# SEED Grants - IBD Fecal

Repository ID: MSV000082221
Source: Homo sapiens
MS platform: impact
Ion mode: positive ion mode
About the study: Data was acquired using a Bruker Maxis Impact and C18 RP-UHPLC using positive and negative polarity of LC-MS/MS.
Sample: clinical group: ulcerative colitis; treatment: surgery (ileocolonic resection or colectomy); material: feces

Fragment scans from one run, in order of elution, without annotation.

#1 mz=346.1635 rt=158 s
1. 123.0432;999
2. 124.0475;51
3. 149.0566;101
4. 166.0845;109

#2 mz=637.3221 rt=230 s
1. 333.0619;70
2. 343.1655;447
3. 344.1723;999
4. 345.1743;177
5. 469.2507;210
6. 470.2607;75
7. 512.2408;141
8. 513.2434;52
9. 637.3209;360

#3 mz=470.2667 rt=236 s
1. 166.0861;103
2. 344.1755;43
3. 345.1805;999
4. 346.1811;191
5. 470.2646;562

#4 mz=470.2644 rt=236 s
1. 166.0862;87
2. 180.1019;46
3. 285.1606;51
4. 344.1730;80
5. 345.1815;999
6. 346.1847;240
7. 347.1893;55
8. 470.2642;610

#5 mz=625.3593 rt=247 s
1. 477.9877;48
2. 540.0049;129
3. 558.0153;47
4. 622.0274;999
5. 623.0303;249

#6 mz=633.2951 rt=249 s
1. 345.1779;77
2. 383.1279;244
3. 401.1365;857
4. 402.1404;174
5. 470.2648;210
6. 508.2117;999
7. 509.2166;371
8. 510.2169;80
9. 526.2233;279
10. 527.2204;103
11. 595.3495;221
12. 597.3507;56
13. 622.0258;51
14. 633.2976;561

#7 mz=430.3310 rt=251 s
1. 128.0697;188
2. 255.2106;79
3. 412.3178;50
4. 430.3315;999

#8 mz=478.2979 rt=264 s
1. 380.3326;999
2. 381.3356;330
3. 382.3452;53
4. 398.3420;400
5. 458.3619;94
6. 478.2989;505

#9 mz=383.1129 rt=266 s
1. 145.0279;47
2. 149.0236;61
3. 153.0544;158
4. 160.0497;60
5. 163.0363;61
6. 177.0531;97
7. 180.0397;50
8. 191.0270;46
9. 201.0521;63
10. 322.0796;47
11. 323.0934;65
12. 350.0820;53
13. 368.0903;137
14. 383.1117;999

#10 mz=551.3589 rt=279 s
1. 126.0893;65
2. 180.1033;64
3. 299.1776;86
4. 300.1805;238
5. 301.1895;687
6. 302.1946;154
7. 425.2627;68
8. 426.2746;999
9. 427.2755;281
10. 428.2835;44
11. 447.2405;88
12. 527.1989;87
13. 549.3411;41
14. 551.3593;579

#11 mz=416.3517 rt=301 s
1. 145.0983;39
2. 147.1170;37
3. 149.1331;37
4. 161.1317;191
5. 162.1354;33
6. 255.2098;66
7. 273.2202;125
8. 398.3423;179
9. 399.3255;48
10. 416.3525;999

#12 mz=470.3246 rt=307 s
1. 357.2844;113
2. 358.2876;55
3. 452.2675;70
4. 452.3135;638
5. 453.3176;286
6. 470.3245;999

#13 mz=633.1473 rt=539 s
1. 284.8120;54
2. 346.7888;57
3. 355.0681;68
4. 357.0711;95
5. 633.1497;999

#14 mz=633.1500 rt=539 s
1. 184.8859;45
2. 287.0046;47
3. 301.0661;45
4. 355.0646;48
5. 357.0689;73
6. 633.1505;999

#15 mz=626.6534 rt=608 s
1. 190.9013;89
2. 413.9790;40
3. 476.9904;47
4. 478.9880;54
5. 540.0031;64
6. 541.0065;130
7. 542.0074;104
8. 559.0182;64
9. 560.0239;49
10. 622.0281;63
11. 623.0328;999
12. 624.0347;705
13. 625.0410;64

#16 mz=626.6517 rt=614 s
1. 190.9004;88
2. 331.9556;59
3. 456.9897;67
4. 477.9894;49
5. 478.9910;56
6. 541.0098;93
7. 542.0142;89
8. 559.0188;55
9. 622.0331;51
10. 623.0319;999
11. 624.0338;656
12. 625.0358;102

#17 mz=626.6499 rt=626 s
1. 190.9013;102
2. 415.9733;47
3. 456.9972;44
4. 476.9954;43
5. 478.9976;40
6. 540.0156;42
7. 541.0094;199
8. 542.0134;43
9. 559.0212;74
10. 622.0288;47
11. 623.0311;999
12. 624.0363;674
13. 625.0325;92

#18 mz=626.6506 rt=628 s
1. 190.9003;51
2. 393.9689;44
3. 394.9715;51
4. 415.9739;43
5. 478.9905;84
6. 540.0110;49
7. 541.0109;95
8. 542.0123;73
9. 559.0217;83
10. 622.0310;62
11. 623.0319;999
12. 624.0323;796
13. 625.0341;105

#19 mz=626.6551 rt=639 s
1. 190.9029;51
2. 456.9883;46
3. 476.9993;51
4. 477.9839;43
5. 478.9966;62
6. 479.9948;46
7. 541.0097;170
8. 542.0079;85
9. 559.0148;84
10. 560.0167;47
11. 622.0300;59
12. 623.0320;999
13. 624.0344;772
14. 625.0349;104

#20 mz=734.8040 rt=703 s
1. 90.9754;108
2. 156.9869;55
3. 158.9633;382
4. 226.9520;999
5. 227.9538;58
6. 294.9396;123
7. 362.9274;81

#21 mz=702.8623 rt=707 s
1. 90.9773;97
2. 158.9645;204
3. 226.9507;999
4. 294.9358;57
5. 317.8742;54
6. 362.9275;114

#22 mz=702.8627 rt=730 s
1. 90.9769;82
2. 158.9632;255
3. 226.9507;999
4. 294.9362;52
5. 362.9222;102
6. 430.9111;62
